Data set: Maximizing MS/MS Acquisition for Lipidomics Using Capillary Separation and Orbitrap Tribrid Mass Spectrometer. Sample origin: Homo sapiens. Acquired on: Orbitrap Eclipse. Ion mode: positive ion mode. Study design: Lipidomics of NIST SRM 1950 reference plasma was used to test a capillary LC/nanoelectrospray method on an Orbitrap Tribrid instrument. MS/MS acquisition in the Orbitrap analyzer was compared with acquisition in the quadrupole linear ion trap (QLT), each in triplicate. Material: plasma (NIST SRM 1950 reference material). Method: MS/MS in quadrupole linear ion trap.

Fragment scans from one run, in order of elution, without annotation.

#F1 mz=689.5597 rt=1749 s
Mass: 184.1261,577.3741,633.4500,689.5521
norm. int.: 100,4,4,30

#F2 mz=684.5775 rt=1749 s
Mass: 67.0690,80.9820,82.9860,86.1150,102.1161,109.1320,113.1210,123.0710,184.1270,356.0861,359.2120,411.3770,412.3750,425.3080,425.8510,426.5010,430.0691,537.6490,538.5400,570.5811,571.1520
norm. int.: 6,5,4,3,3,4,3,3,14,3,3,18,21,18,3,31,4,11,68,100,5

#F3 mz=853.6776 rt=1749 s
Mass: 86.1090,124.8970,184.0930,185.0791,186.0860,187.1140,670.5341,853.6780
norm. int.: 9,3,100,31,19,4,3,13

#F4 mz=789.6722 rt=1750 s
Mass: 86.1111,184.1040,185.0590,186.0540,262.2361
norm. int.: 4,100,27,11,15

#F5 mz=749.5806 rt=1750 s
Mass: 69.0041,95.0310,146.9380,184.0220,185.0550,185.9520,465.1320,603.5031,607.7941,608.6540,625.5891
norm. int.: 3,3,37,62,20,5,3,19,4,32,100

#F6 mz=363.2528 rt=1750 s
Mass: 56.9791,67.0490,69.0430,71.0220,81.0920,83.1170,85.0270,92.9391,95.0360,107.0511,121.0231,123.0710,143.0450,149.0410,151.0711,152.9591,195.0520,202.1110,251.0020,306.9150,307.2360,321.0871
norm. int.: 46,7,4,6,11,5,3,4,15,3,7,14,6,100,5,4,4,3,30,6,6,4

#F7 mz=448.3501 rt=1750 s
Mass: 56.9170,71.0251,72.0030,72.9831,92.0670,98.9441,133.0441,142.0550,149.0461,150.0680,167.1420,167.8870,199.0850,225.2361,344.2380,359.9290,360.2631,360.9601,362.0170,413.3760,415.0471,448.3500
norm. int.: 30,38,14,18,13,17,17,11,100,19,17,8,8,7,8,10,9,21,63,12,8,48

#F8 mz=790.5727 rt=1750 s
Mass: 86.0571,184.0450,185.0560,186.0580,262.2830,263.2751,314.2971,732.6040,774.3461
norm. int.: 4,66,23,16,18,11,100,3,22

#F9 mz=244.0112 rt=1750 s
Mass: 54.9600,56.9281,58.0410,68.9831,73.0680,83.0571,85.0260,111.9431,114.0141,117.0761,132.0340,141.0560,154.9981,157.9950,159.9980,163.0670,169.9471,183.9740,188.0680,197.8720,216.0290,225.9351
norm. int.: 67,4,6,6,24,100,4,4,4,4,4,4,3,4,12,3,4,3,6,3,5,5

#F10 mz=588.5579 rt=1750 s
Mass: 67.0090,68.9570,71.0361,80.9471,95.0960,97.0721,111.0961,121.1550,123.1350,135.1301,137.0121,225.2290,226.2050,255.2730,272.2990,273.3170,299.3100,300.2950,346.3100,347.3061,533.4760,571.6000
norm. int.: 6,7,8,10,16,11,7,5,6,8,6,8,8,7,7,9,48,50,35,56,7,100

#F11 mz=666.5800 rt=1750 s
Mass: 74.1081,80.9701,83.0571,147.0061,183.8610,184.1801,369.3121,441.3180,496.1110,496.4310,497.2581,498.1370,498.4750,515.8090,542.5491,552.3640,553.2680,554.3570,609.3990,610.5870,624.7910,648.8130
norm. int.: 22,13,8,19,14,13,8,12,8,9,48,24,29,8,100,10,39,89,16,46,10,16

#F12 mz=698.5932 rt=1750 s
Mass: 73.0330,95.0600,149.0421,166.9561,221.1020,225.0350,226.8501,239.0670,281.0061,295.1050,298.9890,313.2230,368.9890,369.3780,411.1810,411.4950,425.4221,439.3940,453.3980,515.5320,537.3701,551.4730
norm. int.: 11,16,32,20,64,64,9,100,12,53,53,19,17,10,15,13,45,38,11,8,12,42

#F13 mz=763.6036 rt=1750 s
Mass: 86.1200,184.0461,185.0661,186.0531
norm. int.: 4,100,29,13

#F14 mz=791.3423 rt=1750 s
Mass: 184.0500,185.0950,263.1260,314.3191,315.3170,316.2770,734.5781
norm. int.: 100,13,3,3,10,9,7

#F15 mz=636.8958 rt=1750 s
Mass: 67.0660,69.0570,81.0880,83.1130,95.0701,97.0930,109.0891,121.0760,135.0981,149.0700,163.0980,245.3040,263.1800,265.2241,313.2780,337.3230,339.3550,363.3460,428.7890,581.2380,601.4720,619.6020
norm. int.: 5,4,8,6,10,5,7,4,4,4,3,5,5,5,12,69,100,8,3,4,65,3

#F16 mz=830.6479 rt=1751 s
Mass: 86.0110,146.9420,184.0011,185.0860,571.5910,626.4330,626.7921,647.4150,648.5671,651.7930,771.4780,772.5541
norm. int.: 10,20,100,5,4,8,4,7,98,4,4,29

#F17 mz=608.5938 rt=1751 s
Mass: 81.1010,83.0970,95.0381,109.1090,299.2730,300.2800,301.2630,302.3040,346.2950,347.2860,347.7010,348.3860,348.9020,349.3920,384.2931,439.2271,440.2540,495.2290,496.3411,552.4580,571.4681,573.6121
norm. int.: 6,5,6,4,19,37,49,15,10,29,4,45,4,27,5,9,24,18,78,27,6,100

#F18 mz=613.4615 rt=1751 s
Mass: 67.0530,69.0140,71.0050,80.8960,94.9530,109.1020,277.0211,307.2310,333.1510,336.1941,357.0070,358.0831,389.2550,392.3120,445.2080,501.3430,557.4230,578.7070
norm. int.: 5,7,9,7,5,7,32,6,100,4,3,5,62,4,28,7,6,4

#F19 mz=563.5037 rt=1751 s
Mass: 67.0200,69.0001,70.9411,81.0181,83.0430,85.0850,95.0750,97.0611,109.1200,111.1240,121.0361,123.1361,135.0571,137.0490,151.1620,225.1800,239.1180,247.2230,265.2460,507.5320,545.5511,563.5100
norm. int.: 7,10,7,14,11,5,24,10,13,7,8,6,7,4,4,4,3,3,7,4,3,100

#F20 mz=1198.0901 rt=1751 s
Mass: 284.0981,344.9080,357.3220,367.0690,368.3300,502.4901,526.8910,609.6260,610.1041,610.5201,611.3040,649.6490,659.7860,665.3651,810.6870,855.5681
norm. int.: 3,3,3,4,6,6,11,72,28,100,8,4,5,3,3,6

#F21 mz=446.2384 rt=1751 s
Mass: 57.0000,58.0760,73.0630,74.0461,91.0330,99.0230,138.9860,148.9710,167.0440,168.0070,184.9880,185.9861,203.1911,204.0990,205.1160,224.9251,269.0620,278.1340,342.0510,359.0150,359.9731,446.2451
norm. int.: 15,5,15,5,17,100,7,13,11,6,10,5,26,30,16,5,7,6,11,26,67,9

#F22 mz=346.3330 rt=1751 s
Mass: 54.9381,57.9900,66.9441,68.9911,70.0020,71.0770,72.0431,81.0881,83.0561,83.9920,85.1130,93.0830,95.1290,97.0871,107.0311,111.0901,121.0910,123.0641,135.1480,149.0001,271.2820,289.2430
norm. int.: 32,23,45,76,30,32,35,82,83,35,28,30,100,69,29,40,63,28,61,28,49,28

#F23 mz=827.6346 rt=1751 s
Mass: 86.0460,125.0891,184.0320,185.0361,186.0650
norm. int.: 5,3,100,23,17

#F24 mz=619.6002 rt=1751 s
Mass: 69.0310,81.0591,83.0140,95.0711,97.0220,109.1240,121.0360,123.0201,135.0880,236.2160,261.2910,263.2021,271.1400,289.2520,313.2550,337.3360,341.2690,363.3190,527.5510,545.4540,601.5510,619.5970
norm. int.: 11,18,10,15,9,19,10,11,12,9,9,14,10,20,34,14,13,24,29,21,62,100

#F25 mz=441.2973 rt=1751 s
Mass: 81.0670,83.1080,99.0630,109.1440,159.0540,180.9991,315.1990,329.1980,352.1021,381.2920,384.9910,385.4060
norm. int.: 3,3,100,3,12,5,3,7,37,9,5,8

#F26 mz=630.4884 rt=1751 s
Mass: 71.0181,81.0380,95.0250,97.0170,252.2390,262.2080,263.2580,264.2690,277.1200,280.2751,282.2161,333.1570,388.2730,389.2090,392.4420,445.2560,446.1450,447.1910,501.1760,574.4890,612.5190
norm. int.: 4,5,6,4,4,18,22,35,15,4,4,82,5,100,5,65,4,4,18,5,16

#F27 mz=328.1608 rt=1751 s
Mass: 56.9481,70.9890,72.9481,83.0320,91.0130,95.0371,99.0220,134.9930,143.1141,153.9671,221.1030,225.0231,234.0570,239.0410,282.1490,293.2300
norm. int.: 8,4,8,3,7,4,12,3,3,5,72,24,5,100,3,3

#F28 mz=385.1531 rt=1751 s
Mass: 72.9310,91.0410,149.0150,150.9821,166.9720,169.0300,220.9980,223.1300,225.0370,226.0311,227.0700,238.9940,240.0340,241.0470,295.1560,297.0291,299.1001,300.9310,331.0750,358.6580,359.0691,369.1320
norm. int.: 18,18,28,10,11,7,17,47,61,24,100,35,14,38,8,16,17,20,12,19,12,7

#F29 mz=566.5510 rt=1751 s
Mass: 71.0550,81.0541,83.0870,95.0960,102.0360,104.0250,120.9120,123.0600,184.0010,188.9681,214.9930,236.2650,251.9711,264.2430,282.1131,300.2851,310.3070,510.1070,529.1280,531.3860,548.4630,548.9380
norm. int.: 4,4,4,6,4,4,4,10,5,4,4,22,9,100,11,11,6,5,4,4,8,6

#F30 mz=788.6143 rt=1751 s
Mass: 86.0960,184.1051,185.0381,186.0701,262.2631
norm. int.: 5,100,26,10,16

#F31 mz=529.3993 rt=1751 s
Mass: 86.0970,102.0580,104.1220,184.1181,258.2030,511.4680
norm. int.: 6,5,71,100,3,20

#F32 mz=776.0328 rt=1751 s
Mass: 184.0650,185.1021,225.0901,298.9780,314.3520,316.3630,356.8120,384.7410,426.8730,441.7380,468.7801,472.8510,483.9311,511.0030,514.8021,526.8840,542.8531,543.2151,552.9720,578.9760,606.0710,715.9460
norm. int.: 94,22,16,15,26,100,15,38,43,20,51,15,23,94,33,17,27,22,17,50,42,30

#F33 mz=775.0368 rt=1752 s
Mass: 184.1030,185.1070,314.3900,315.3100
norm. int.: 46,7,49,100

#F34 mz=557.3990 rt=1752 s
Mass: 277.1341,333.2180,336.3320,389.2501,392.3481,445.2870
norm. int.: 58,100,4,46,4,10

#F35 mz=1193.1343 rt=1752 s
Mass: 106.9240,109.0150,267.1220,299.0120,299.3580,346.3300,428.0430,471.1830,493.6920,501.5430,570.4980,570.8821,571.8260,599.0560,604.4330,605.4911,611.6750,612.4480,717.6110,821.2261,873.0020,950.4480
norm. int.: 13,11,16,27,43,72,18,11,11,12,100,24,19,20,12,15,18,14,15,12,21,24

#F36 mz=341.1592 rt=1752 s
Mass: 54.9220,56.9310,69.0040,71.0590,73.0340,74.9661,80.9390,82.9610,85.0531,91.0770,95.0170,97.0151,99.0380,107.1470,109.1370,111.0420,143.0391,229.1700,285.3020,298.9861,323.3540,325.0561
norm. int.: 10,16,7,13,100,6,13,5,9,83,9,7,81,3,7,3,3,3,5,4,5,35

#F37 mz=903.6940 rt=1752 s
Mass: 124.9660,184.1481,184.7890,185.1160,186.0650
norm. int.: 4,100,4,34,23

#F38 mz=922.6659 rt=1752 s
Mass: 81.0191,83.0300,86.0721,95.0830,109.0671,146.9550,184.0951,329.1181,334.9901,572.5490,717.5810,739.6611,740.1880,863.6870
norm. int.: 7,5,24,7,6,28,4,4,13,4,14,89,3,100

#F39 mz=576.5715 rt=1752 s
Mass: 67.0140,81.1110,95.0150,109.0831,121.1080,236.2350,252.0930,254.2090,264.3030,282.3170,558.6000
norm. int.: 3,4,5,3,3,52,5,8,100,17,9

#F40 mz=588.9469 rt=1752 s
Mass: 67.0190,69.0001,71.0201,81.0530,83.0620,95.0270,97.0680,121.0340,135.1430,225.2101,243.2850,254.1471,299.2950,346.3130,356.7320,371.7460,398.7150,413.7770,440.9880,482.8200,569.6160,570.6381
norm. int.: 5,6,8,15,6,11,8,6,5,20,13,7,100,98,25,14,15,9,15,6,5,66

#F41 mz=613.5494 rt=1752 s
Mass: 69.0390,71.0100,81.0320,85.0240,95.1071,97.0281,165.0620,277.0740,280.9670,307.3091,333.1260,389.2560,392.2910,423.9800,445.2860,557.4230
norm. int.: 6,7,3,5,4,5,3,41,3,6,100,69,3,3,28,5

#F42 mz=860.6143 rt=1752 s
Mass: 86.0720,87.0101,146.9781,184.0621,209.2361,267.8540,284.0090,285.9160,478.5070,502.2010,502.7870,562.3000,570.4791,577.2950,577.6140,655.3560,677.6300,678.1340,716.4320,775.4570,775.8230,801.5980
norm. int.: 25,11,36,100,6,6,5,5,4,5,6,6,4,5,8,7,90,7,6,5,9,38

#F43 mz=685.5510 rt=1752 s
Mass: 84.9961,95.1120,111.1340,184.0800,225.1651,239.1940,354.9450,356.0681,358.9490,359.3200,359.9940,411.2800,412.3730,425.0790,426.4311,428.8311,429.2920,430.1190,537.3010,538.4980,569.9720,570.5610
norm. int.: 3,9,6,14,5,8,4,7,5,3,9,8,15,4,16,4,4,10,3,28,4,100

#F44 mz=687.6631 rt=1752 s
Mass: 67.0071,81.0531,83.0490,108.9890,123.0351,184.0610,185.0611,238.9990,281.3311,313.2161,337.3000,339.2480,340.2640,414.4871,442.6550,524.4741,538.6761,552.5660,570.4830,572.5820,572.8980,669.4521
norm. int.: 9,15,50,15,12,100,24,8,8,20,11,34,30,10,9,18,12,17,11,33,21,14

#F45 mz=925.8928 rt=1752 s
Mass: 82.9711,95.0961,97.0641,109.1120,111.1381,135.1780,138.8960,148.9940,181.0570,184.1340,299.2131,303.1210,306.9890,311.6690,321.3651,338.3671,346.2930,570.4930,574.2420,622.3660,811.7300,866.7550
norm. int.: 13,9,13,9,13,9,8,11,6,48,24,13,8,7,28,100,14,19,7,7,7,8

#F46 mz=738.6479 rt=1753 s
Mass: 86.0971,184.0470,236.2520,252.2240,264.2831,282.2420,558.5801
norm. int.: 4,100,12,3,37,3,4

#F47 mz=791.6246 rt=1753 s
Mass: 184.0831,185.1140,186.0461,187.0580,262.2291,263.2160,264.2690,265.2841,314.3620,611.5630,774.3770
norm. int.: 100,32,19,3,23,14,4,4,55,4,13

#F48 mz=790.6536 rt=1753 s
Mass: 86.0630,184.0901,185.0121,186.0421,262.3070,264.2890
norm. int.: 4,100,27,10,13,4

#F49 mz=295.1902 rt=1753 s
Mass: 56.9841,73.0790,91.0861,221.0860,225.0730,226.9700
norm. int.: 14,22,23,4,100,15

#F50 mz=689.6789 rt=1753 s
Mass: 85.0560,102.1311,103.0670,184.0831,185.0101,549.2530,592.6921
norm. int.: 10,100,19,50,8,5,3

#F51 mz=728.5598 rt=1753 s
Mass: 86.1060,142.0401,184.0031,337.3481,338.2831,339.3140
norm. int.: 5,17,100,9,11,3

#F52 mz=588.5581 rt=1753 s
Mass: 71.0720,81.0651,83.0680,95.1010,96.0900,97.1040,104.1360,109.0811,123.1340,225.2160,226.1850,244.2151,272.2810,273.3420,299.2890,300.2160,301.2350,346.3741,347.3610,348.3250,571.6091,572.6420
norm. int.: 14,10,10,15,11,10,13,10,8,8,9,8,11,10,47,77,40,34,70,53,9,100

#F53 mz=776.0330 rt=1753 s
Mass: 184.0800,184.9701,186.0641,225.0410,317.3340,356.7620,384.7401,385.7050,427.0440,427.7970,468.9420,469.8580,484.7901,510.8370,512.0021,515.7700,544.0261,579.9540,593.5760,606.9670,716.9880,760.2430
norm. int.: 100,26,18,8,9,15,15,14,10,28,8,20,15,9,30,19,18,20,9,13,18,26

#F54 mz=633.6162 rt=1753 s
Mass: 109.1000,137.1720,184.0071,202.0491,280.1190,283.1460,284.2730,356.9760,383.8500,385.0790,399.9081,425.7780,426.8340,439.9621,467.7960,468.1161,496.9590,510.0420,510.7271,525.0070,526.4070,552.0580
norm. int.: 35,30,29,34,27,28,65,27,69,31,48,79,39,33,38,35,38,55,42,48,31,100

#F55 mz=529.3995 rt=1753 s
Mass: 104.0910,184.0350,185.0250,264.2941,369.2570,474.3820,512.4560
norm. int.: 65,100,19,5,19,3,13

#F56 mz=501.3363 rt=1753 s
Mass: 56.9641,73.9550,159.1730,277.0620,280.1031,333.1801,381.2680,388.9431,389.2740,445.2650
norm. int.: 53,14,11,100,6,91,11,14,23,11

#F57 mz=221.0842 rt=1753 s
Mass: 56.8890,72.9820,75.0670,81.0830,90.9721,93.0560,95.1210,107.0590,109.0740,121.0221,148.9641,163.0211,177.1220,208.9111
norm. int.: 6,17,9,5,18,7,3,4,3,4,100,4,7,8

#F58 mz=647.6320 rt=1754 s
Mass: 81.0630,95.0210,96.1030,121.0760,184.1561,233.2360,262.2610,263.1331,264.2751,265.2121,280.3300,282.1240,299.2940,300.2411,340.3940,345.3951,348.1731,401.2801,535.3400,555.6130,591.4680,629.6260
norm. int.: 17,16,13,14,15,14,51,45,33,49,14,18,42,14,14,16,26,17,91,17,100,52

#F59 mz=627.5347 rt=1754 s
Mass: 66.9240,69.0040,71.0971,78.9790,81.0670,83.0721,91.0190,93.0271,95.0800,105.0851,109.1150,119.0730,131.1021,133.0700,158.9950,203.2461,239.0210,265.2860,289.2461,341.2970,515.3980,571.4410
norm. int.: 19,15,14,10,22,12,19,12,38,10,20,17,8,11,9,9,9,6,8,100,17,15

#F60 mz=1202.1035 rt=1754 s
Mass: 185.2350,355.1440,476.8770,526.5610,557.2420,610.3140,610.6140,611.3350,611.6481,612.5891,612.9440,613.5021,613.9300,614.6891,622.4750,659.3440,774.5340,788.7300,836.7500,844.9680,1005.2161,1147.5740
norm. int.: 6,9,9,6,5,12,11,13,100,76,9,82,7,20,9,6,7,5,6,5,10,11

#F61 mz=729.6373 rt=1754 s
Mass: 86.0601,142.0961,184.0251,337.2600,338.3430
norm. int.: 4,12,100,10,11

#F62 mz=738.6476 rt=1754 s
Mass: 86.1040,184.0741,185.0770,186.0880,236.2330,264.2570,265.2440,266.2990,313.2701,560.4930,562.6150,599.6280,681.5810
norm. int.: 5,100,24,7,5,24,24,11,7,4,3,16,3

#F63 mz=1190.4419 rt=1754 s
Mass: 95.0370,243.2251,299.2581,346.3160,356.6971,384.8750,398.8260,399.7910,412.6890,427.7360,511.3420,511.8110,541.1870,551.8460,558.9811,570.5411,578.8470,605.1230,606.8480,620.8850,621.3600,651.2770
norm. int.: 20,14,71,100,38,21,12,12,25,12,13,32,14,15,14,59,24,12,15,60,14,26
